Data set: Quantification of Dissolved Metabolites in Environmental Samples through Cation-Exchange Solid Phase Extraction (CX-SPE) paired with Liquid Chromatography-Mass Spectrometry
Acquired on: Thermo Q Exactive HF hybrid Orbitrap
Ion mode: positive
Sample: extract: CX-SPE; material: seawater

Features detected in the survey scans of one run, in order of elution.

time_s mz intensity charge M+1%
170 442.275 5.1e4 - -
170 209.102 3.5e4 - -
170 280.170 2.2e4 - -
170 708.511 2.0e4 - -
170 226.971 6.3e4 - -
170 449.338 3.9e4 - -
170 70.041 2.8e4 - -
170 254.160 2.5e4 - -
170 132.056 2.4e4 - -
170 227.294 2.4e4 - -
170 299.160 2.1e4 - -
170 358.234 1.9e4 - -
171 106.053 8.7e4 - -
171 375.051 5.6e4 - -
171 148.112 2.9e4 - -
171 86.097 2.5e4 - -
172 500.922 8.0e4 - -
172 140.071 6.1e4 - -
172 550.077 5.8e4 - -
172 182.985 4.6e4 - -
172 298.176 3.5e4 - -
172 421.233 2.7e4 - -
172 475.297 2.5e4 - -
173 678.997 1.1e5 - -
173 659.944 6.3e4 - -
173 708.076 6.2e4 - -
173 222.015 5.1e4 - -
173 443.032 4.8e4 - -
173 340.984 4.6e4 - -
173 620.944 4.5e4 - -
173 384.978 4.4e4 - -
173 181.034 3.5e4 - -
173 108.045 3.3e4 - -
173 131.163 3.1e4 - -
173 466.991 3.0e4 - -
173 496.027 2.8e4 - -
173 150.055 2.6e4 - -
173 117.066 2.6e4 - -
173 297.192 2.5e4 - -
174 370.095 1.2e5 - -
